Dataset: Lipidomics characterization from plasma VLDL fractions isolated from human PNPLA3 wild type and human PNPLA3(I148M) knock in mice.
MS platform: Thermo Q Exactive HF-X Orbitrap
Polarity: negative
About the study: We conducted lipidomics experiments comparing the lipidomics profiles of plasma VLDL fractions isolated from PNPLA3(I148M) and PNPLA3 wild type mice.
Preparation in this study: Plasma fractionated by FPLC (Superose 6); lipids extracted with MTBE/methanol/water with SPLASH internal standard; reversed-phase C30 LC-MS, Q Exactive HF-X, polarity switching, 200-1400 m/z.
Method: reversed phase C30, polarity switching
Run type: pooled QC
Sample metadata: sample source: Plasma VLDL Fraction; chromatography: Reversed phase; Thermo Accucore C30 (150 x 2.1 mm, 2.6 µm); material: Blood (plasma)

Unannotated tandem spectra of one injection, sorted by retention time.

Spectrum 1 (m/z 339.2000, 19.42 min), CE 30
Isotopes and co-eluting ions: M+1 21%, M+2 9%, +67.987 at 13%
  Peak m/z       Int.
---------------------
  339.2000       1000
  147.8528         20
  101.8645         20
  225.9672         20
   50.9732         19
  242.8534         19
   61.9896         18
  128.9998         17
  119.1619         17
  328.2957         17

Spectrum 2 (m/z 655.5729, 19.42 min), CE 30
  Peak m/z       Int.
---------------------
  515.8507       1000
  182.9307        938
   91.0209        915
  370.0427        889
   60.0453        800

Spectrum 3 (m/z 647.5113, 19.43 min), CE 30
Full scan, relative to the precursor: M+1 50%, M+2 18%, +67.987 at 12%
  Peak m/z       Int.
---------------------
  150.9881       1000
   59.0127        652
   61.9873        555
  579.5736        512
  441.6873        471
  152.9889        470
  149.8135        376
  315.0888        361
   51.0492        354
  247.9997        340

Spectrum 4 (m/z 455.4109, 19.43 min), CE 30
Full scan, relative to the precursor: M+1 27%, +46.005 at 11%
  Peak m/z       Int.
---------------------
  455.4102       1000
  439.3582         93
  162.1577         81
  219.9277         77
   76.8925         70
  213.8929         69
   59.0126         69
  447.0064         69
  374.4375         64
  183.9226         62
  130.9017         60

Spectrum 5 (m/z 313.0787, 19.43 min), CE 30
  Peak m/z       Int.
---------------------
   91.0210       1000
  215.1659         70
   67.9865         66
   84.0147         64
  118.8831         62
   85.8683         56
   82.9781         55

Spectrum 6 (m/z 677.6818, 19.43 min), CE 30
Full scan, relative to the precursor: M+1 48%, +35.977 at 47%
  Peak m/z       Int.
---------------------
   59.0127       1000
  677.6815        448
   91.0210        336
  272.7788        197
  128.8697        194
  245.2558        188
  160.0805        186
  350.4226        185
  441.7822        185
  128.0091        184
  236.8986        184
  201.2125        179
   65.9193        171
  401.9669        170
  106.0382        165
  249.0514        164
  488.8593        161

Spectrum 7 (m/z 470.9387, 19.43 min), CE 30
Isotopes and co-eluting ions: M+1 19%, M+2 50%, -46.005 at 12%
  Peak m/z       Int.
---------------------
  210.2455       1000
  379.3585        185
   91.0210        137
  446.2734         64
  358.3927         60
  280.9110         59
  412.0570         59
  295.9174         58

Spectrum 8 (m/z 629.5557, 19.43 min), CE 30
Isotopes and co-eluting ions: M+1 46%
  Peak m/z       Int.
---------------------
  443.5146       1000
   65.0613        999
  381.2476        980
  460.8562        980
  423.1378        931
  544.6198        928
  255.0068        899
  268.0251        896
  204.1243        862
  171.8754        833
  279.2582        828

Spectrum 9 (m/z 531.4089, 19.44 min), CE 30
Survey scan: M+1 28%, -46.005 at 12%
  Peak m/z       Int.
---------------------
  273.2680       1000
  176.8843        960
  104.8497        920
  323.1112        904
  420.7579        881
  304.7865        823
  207.1333        816
   75.0208        785
   82.9214        769
  380.9757        749

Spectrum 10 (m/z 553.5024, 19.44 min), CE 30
  Peak m/z       Int.
---------------------
  537.4705       1000
   91.0211        885
  461.4741        131
   93.0001        115
  214.8891        112
   74.9899        110
  533.6079        103
   91.9964        103
  285.0769        100
   65.9161         91
   61.0012         90
   56.9335         89
   58.9841         89
   53.9691         88

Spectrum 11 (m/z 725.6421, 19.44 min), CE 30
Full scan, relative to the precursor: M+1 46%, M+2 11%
  Peak m/z       Int.
---------------------
  700.2673       1000
  162.1818        876
  713.3260        761
   70.9304        700
  162.1738        697

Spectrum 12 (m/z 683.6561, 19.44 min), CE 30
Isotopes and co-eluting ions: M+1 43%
  Peak m/z       Int.
---------------------
   91.0209       1000
  314.0485        808
  481.7157        759
  641.9034        728
  572.6464        708
  187.9368        670
  120.0859        634
  120.0135        600
  108.1393        593
  153.8840        574

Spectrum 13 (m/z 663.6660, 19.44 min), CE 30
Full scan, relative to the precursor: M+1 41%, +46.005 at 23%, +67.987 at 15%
  Peak m/z       Int.
---------------------
  210.9935       1000
   59.0128        601
  663.6675        517
  210.9810        215
   91.0210        208
  210.9754        153
   61.9873        151
  633.6558        144
  660.8376        132
  276.2038        121
  419.7623        112
  291.7026        107
   57.9347        103
   51.9386         94

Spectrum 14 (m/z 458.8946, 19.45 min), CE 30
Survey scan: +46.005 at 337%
  Peak m/z       Int.
---------------------
  210.9793       1000
  210.9578        469
  455.3254        307
  162.1733        296
  198.9871        296
  323.7154        277
   50.0279        257
   82.9859        256
  220.1778        255
  397.0764        246
  117.1581        242

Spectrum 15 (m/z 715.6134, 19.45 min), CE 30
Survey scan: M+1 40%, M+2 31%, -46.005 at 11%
  Peak m/z       Int.
---------------------
  112.9846       1000
  474.0798        685
  524.3264        682
  506.7056        646
  611.1052        622
  205.7993        610
  690.5677        605
  395.7978        597
  487.3552        595
  314.7719        588
  460.2613        579
   57.0320        567
  193.0980        484
   84.0588        479

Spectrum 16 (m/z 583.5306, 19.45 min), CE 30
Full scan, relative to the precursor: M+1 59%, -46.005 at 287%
  Peak m/z       Int.
---------------------
  583.5294       1000
   93.0167        383
   91.0210        204
  491.4838        204
  563.5226         93
   93.0002         87
  368.7165         57
  507.4603         56
  372.0081         53
  241.8095         49
  180.1717         49
  166.0821         48
  231.0391         46
  136.9718         46
  184.0192         44
   79.8776         40

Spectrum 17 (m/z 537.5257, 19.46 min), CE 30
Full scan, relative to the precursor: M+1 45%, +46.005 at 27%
  Peak m/z       Int.
---------------------
   59.0127       1000
  537.5255        976
  507.5140        436
   91.0210         96
  122.0402         55
   85.0380         51
  168.1577         50

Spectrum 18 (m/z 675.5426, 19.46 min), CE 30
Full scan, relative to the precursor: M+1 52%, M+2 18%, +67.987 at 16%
  Peak m/z       Int.
---------------------
  150.9879       1000
  607.6026        363
   55.9250        280
  481.8011        272
  555.3013        251
  265.0120        246
  107.0866        239
  325.9132        230
   53.0640        228
  309.7702        217
  322.8803        216
  307.1051        216

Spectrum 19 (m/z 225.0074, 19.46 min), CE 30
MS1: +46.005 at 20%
  Peak m/z       Int.
---------------------
  225.0073       1000
  208.9756        209
   92.0238         26
  114.9702         23

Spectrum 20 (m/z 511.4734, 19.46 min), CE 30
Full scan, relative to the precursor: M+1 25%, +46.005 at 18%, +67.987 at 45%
  Peak m/z       Int.
---------------------
  511.4729       1000
   91.0209        352
  495.4253        219
   59.0128        145
   72.9919        102
  186.8719         91
  299.0836         90
  489.2494         87
  421.4426         84
   73.0136         82
   82.0789         78
  170.1332         78

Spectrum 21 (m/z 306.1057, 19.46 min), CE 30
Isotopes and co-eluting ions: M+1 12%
  Peak m/z       Int.
---------------------
   61.9872       1000
  102.9557        201
  123.0930         80
  197.1044         68

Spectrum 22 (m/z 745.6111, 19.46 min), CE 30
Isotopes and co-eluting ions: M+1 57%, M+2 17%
  Peak m/z       Int.
---------------------
   61.9873       1000
  699.6039        984
  360.3722        533
  101.0607        527
  690.2749        446

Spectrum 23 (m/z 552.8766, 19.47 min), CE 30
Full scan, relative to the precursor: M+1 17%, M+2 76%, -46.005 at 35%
  Peak m/z       Int.
---------------------
   91.0209       1000
  537.4713        709
  522.5330        567
   59.0127        508
  122.1197        284
  167.1009        234
  377.0143        225

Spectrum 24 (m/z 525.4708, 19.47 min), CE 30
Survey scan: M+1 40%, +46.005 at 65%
  Peak m/z       Int.
---------------------
  509.4392       1000
   91.0210        974
   59.0127        180
   74.9897        120
   93.0002        103
  331.3945         80
  238.0985         80

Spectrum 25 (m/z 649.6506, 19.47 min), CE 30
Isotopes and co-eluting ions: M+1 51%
  Peak m/z       Int.
---------------------
   59.0127       1000
  212.7579        658
  649.6522        580
   91.0209        200
  619.6400        144
  280.8372         92
  249.1321         85

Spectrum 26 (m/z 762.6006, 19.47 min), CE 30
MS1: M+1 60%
  Peak m/z       Int.
---------------------
   61.9872       1000
  700.2850         17
   68.9947         14
  333.9708         14
  342.7391         14
   80.9156         13
  681.9135         13
  732.4595         13
  265.9489         13
  213.0876         12
  180.9961         12
  199.0168         12
   78.0961         12

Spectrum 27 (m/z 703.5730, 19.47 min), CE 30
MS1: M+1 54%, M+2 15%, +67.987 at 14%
  Peak m/z       Int.
---------------------
  150.9879       1000
  635.6376        389
   61.9874        358
  115.9196        350
  367.6508        311
  513.7704        303
  197.2022        303
  546.2755        297
  113.1335        266

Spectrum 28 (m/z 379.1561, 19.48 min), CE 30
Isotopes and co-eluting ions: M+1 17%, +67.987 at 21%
  Peak m/z       Int.
---------------------
  311.1685       1000
  174.9553        464
  311.1886         48
  147.0325         36
  123.1590         35
  116.9332         33
  212.1089         33
  172.8248         32

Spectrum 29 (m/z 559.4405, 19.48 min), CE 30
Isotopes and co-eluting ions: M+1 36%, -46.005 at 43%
  Peak m/z       Int.
---------------------
  329.9164       1000
  367.9306        862
  178.8548        840
   71.9890        831
  102.9166        827
   64.0348        825
   61.0176        804
   83.0001        784

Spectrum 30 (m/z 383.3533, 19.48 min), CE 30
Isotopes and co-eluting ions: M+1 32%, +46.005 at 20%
  Peak m/z       Int.
---------------------
  383.3528       1000
  213.1082        582
   59.0128        543
  325.1840        256
  337.3473        142
  247.0681        129
  290.2855        111
   78.0392        109
  373.4165        109
  290.7462        103
  330.7094         97
  204.8026         96
  150.0214         88
  145.0535         86
   86.0664         84
   83.8850         84
